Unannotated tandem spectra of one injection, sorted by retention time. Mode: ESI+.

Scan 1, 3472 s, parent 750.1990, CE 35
**minor (below 10%)** 634.9858, 714.4544
**moderate (10-50%)** 608.9359, 679.0576, 703.3182
**major (above 50% of base peak)** 696.2283

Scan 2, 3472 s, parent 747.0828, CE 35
**minor (below 10%)** 707.3498, 728.8924
**moderate (10-50%)** 653.9905, 668.9254, 702.5851, 708.9809
**major (above 50% of base peak)** 698.7370

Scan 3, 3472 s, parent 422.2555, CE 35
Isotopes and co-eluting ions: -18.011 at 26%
**moderate (10-50%)** 154.8941, 205.2103, 249.1493, 261.2759, 266.1397, 283.3318, 295.1534, 299.0499, 308.1630, 309.2761, 319.2279, 337.2953, 340.0845, 341.2883, 348.3061, 351.2939, 365.2295, 373.1553, 376.3264, 381.0908, 386.7726, 393.7828, 405.1412, 410.2547, 413.7667
**major (above 50% of base peak)** 386.0999, 391.1980, 404.3822

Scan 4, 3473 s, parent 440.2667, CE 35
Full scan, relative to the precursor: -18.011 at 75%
**minor (below 10%)** 180.0953, 226.8609, 229.2878, 289.2658, 296.1687, 304.9506, 339.2221, 342.1055, 347.3482, 365.9587, 383.3182, 386.6565, 394.0293, 397.0407
**moderate (10-50%)** 154.8697, 180.9518, 268.3178, 279.3109, 295.2762, 322.2606, 343.3099, 350.2393, 369.4197, 391.2762, 399.1110, 405.1367, 409.1810
**major (above 50% of base peak)** 422.1236

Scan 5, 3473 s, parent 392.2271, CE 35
**minor (below 10%)** 122.9201, 134.9036, 137.0372, 153.0302, 157.1977, 259.0451, 271.2061, 304.9069, 314.9878, 343.0339, 378.1605
**moderate (10-50%)** 149.8186, 161.0698, 166.9311, 200.7783, 261.1929, 261.8679, 269.1785, 279.3323, 285.3378, 328.9834, 333.2953, 346.3442, 356.9783, 375.1226
**major (above 50% of base peak)** 148.8538, 280.0629, 374.2594

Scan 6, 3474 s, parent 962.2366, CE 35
**moderate (10-50%)** 637.6710, 720.2425, 907.3023, 916.1833, 935.3212
**major (above 50% of base peak)** 283.2668, 797.0370, 945.5396

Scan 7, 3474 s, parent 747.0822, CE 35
**moderate (10-50%)** 588.1257, 683.4334
**major (above 50% of base peak)** 429.4269, 598.5963, 614.1944

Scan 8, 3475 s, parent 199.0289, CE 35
**minor (below 10%)** 69.0637, 93.9061, 94.9431, 100.1103, 111.0817, 114.9192, 126.1627, 129.9669, 135.0781, 140.8655, 171.1052, 177.9273, 181.9948
**moderate (10-50%)** 78.9442, 81.0993, 82.9860, 96.9253, 107.1285, 121.0031, 125.0352, 128.0702, 138.8592, 140.1611, 143.0614, 157.1943, 162.9043
**major (above 50% of base peak)** 157.9342, 180.9730

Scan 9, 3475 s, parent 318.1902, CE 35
**minor (below 10%)** 155.1313
**moderate (10-50%)** 156.5712, 201.1238
**major (above 50% of base peak)** 301.0023

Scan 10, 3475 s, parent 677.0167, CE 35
**minor (below 10%)** 623.1831, 632.7166
**moderate (10-50%)** 328.0085, 450.1785, 596.3630, 660.3408, 664.1968
**major (above 50% of base peak)** 555.3336, 659.1995

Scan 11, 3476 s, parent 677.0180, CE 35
**minor (below 10%)** 307.3178
**moderate (10-50%)** 377.7670, 578.1846, 581.3636, 631.7498, 649.0461, 656.6240
**major (above 50% of base peak)** 620.9841, 641.3354, 658.3294, 659.2546

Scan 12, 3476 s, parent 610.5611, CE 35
**major (above 50% of base peak)** 419.4232, 437.7536, 560.9473

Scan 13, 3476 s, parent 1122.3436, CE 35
**minor (below 10%)** 711.9794, 878.8878, 889.9298
**moderate (10-50%)** 403.8748, 566.0992, 777.9543, 790.0941, 878.1027, 1104.0090
**major (above 50% of base peak)** 990.0662

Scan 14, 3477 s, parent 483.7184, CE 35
**minor (below 10%)** 281.2032, 377.2923, 456.0157
**moderate (10-50%)** 143.1119, 165.2067, 228.0990, 238.1362, 299.0374, 317.2778, 355.2769, 379.3600, 407.1060, 420.4013, 437.5363, 438.3475, 451.8496, 453.0269, 465.0611, 466.0731
**major (above 50% of base peak)** 447.1328

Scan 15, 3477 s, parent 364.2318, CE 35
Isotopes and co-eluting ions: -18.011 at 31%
**minor (below 10%)** 273.9475, 299.8947, 328.8958
**moderate (10-50%)** 107.1366, 111.0528, 115.1484, 156.8581, 181.0875, 199.8948, 201.2301, 203.0278, 212.8757, 223.2219, 229.0432, 237.1543, 243.0898, 252.9088, 277.1748, 295.1099, 301.3585, 311.3426, 315.1140, 319.2227, 319.8988, 333.3211, 347.0493, 355.2477
**major (above 50% of base peak)** 345.9722

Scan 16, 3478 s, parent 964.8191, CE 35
**moderate (10-50%)** 443.7607
**major (above 50% of base peak)** 946.2649, 955.5745, 961.2110

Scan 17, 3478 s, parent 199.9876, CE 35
**minor (below 10%)** 182.0858, 189.8695
**major (above 50% of base peak)** 158.9041

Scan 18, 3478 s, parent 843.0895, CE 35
**moderate (10-50%)** 297.0638, 407.7411, 495.0135, 754.9222, 823.5480
**major (above 50% of base peak)** 461.2679, 797.1552

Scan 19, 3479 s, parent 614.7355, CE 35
**moderate (10-50%)** 160.9895, 329.2318, 343.9764, 386.2105, 566.3286
**major (above 50% of base peak)** 555.5357, 586.2919, 597.2603, 599.5259

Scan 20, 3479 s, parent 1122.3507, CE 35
**minor (below 10%)** 421.8924, 668.3344, 746.4088, 777.7992, 970.0077, 1091.1980
**moderate (10-50%)** 778.6667, 878.0875, 890.2021, 990.9182, 1073.2014
**major (above 50% of base peak)** 990.0356

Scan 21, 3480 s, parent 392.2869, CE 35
**minor (below 10%)** 219.2515
**moderate (10-50%)** 113.0473, 138.9992, 155.1641, 159.1588, 164.9995, 207.1689, 213.1868, 279.0852, 311.1213, 313.7585, 315.1823, 348.1126, 350.6881, 355.8241, 356.9583
**major (above 50% of base peak)** 149.0283, 225.1855, 280.1048, 333.2429, 374.0591, 374.9738

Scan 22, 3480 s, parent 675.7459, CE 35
**minor (below 10%)** 631.9295, 673.5052
**moderate (10-50%)** 337.1003, 351.3405, 425.2670, 571.7150, 575.8340, 595.5605, 638.9301, 641.1469, 645.7070, 648.9232, 649.5434, 658.2916
**major (above 50% of base peak)** 600.1949

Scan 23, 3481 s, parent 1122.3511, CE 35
**minor (below 10%)** 675.0398, 678.2748, 767.0834, 890.8656, 971.3319
**moderate (10-50%)** 878.2317, 890.1899, 991.1792
**major (above 50% of base peak)** 990.1726

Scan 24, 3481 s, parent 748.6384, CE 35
**minor (below 10%)** 221.0533, 671.3460, 710.7100
**moderate (10-50%)** 584.1504, 623.7318, 689.1624
**major (above 50% of base peak)** 710.0147

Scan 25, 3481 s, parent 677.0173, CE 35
**moderate (10-50%)** 433.3917, 595.0731, 631.0312, 641.2984, 658.2314, 669.0258
**major (above 50% of base peak)** 659.3049, 668.0972

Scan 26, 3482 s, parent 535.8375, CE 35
**minor (below 10%)** 424.1367, 428.5043, 483.3232, 500.4496
**moderate (10-50%)** 214.0479, 281.3354, 297.0436, 407.2343, 477.1779, 494.3953, 502.9481, 507.4352, 517.6514, 518.5707, 523.2430
**major (above 50% of base peak)** 526.6506

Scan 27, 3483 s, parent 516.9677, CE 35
**minor (below 10%)** 498.3198
**moderate (10-50%)** 388.2408, 425.1230, 478.0086
**major (above 50% of base peak)** 499.2886

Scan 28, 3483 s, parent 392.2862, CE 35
**minor (below 10%)** 219.0649, 295.0685, 374.4049, 375.3239
**moderate (10-50%)** 167.9656, 171.0701, 179.1543, 188.1144, 198.8913, 205.1985, 211.0887, 227.1362, 239.0070, 261.9549, 288.2307, 304.3011, 311.3079, 357.4250, 361.3076
**major (above 50% of base peak)** 149.0435, 150.1549, 279.1856, 280.2622, 343.2222

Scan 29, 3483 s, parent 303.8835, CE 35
**moderate (10-50%)** 218.9452, 242.2090, 257.2119, 273.0483, 280.8965, 285.2016, 286.0168, 291.9775
**major (above 50% of base peak)** 262.9193, 283.1786

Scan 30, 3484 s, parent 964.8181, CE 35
**moderate (10-50%)** 442.3910, 632.0723, 824.8223
**major (above 50% of base peak)** 908.2691, 920.6367, 946.4216

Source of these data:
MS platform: LTQ-FT (Thermo Fisher Scientific)
Run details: blank injection
Data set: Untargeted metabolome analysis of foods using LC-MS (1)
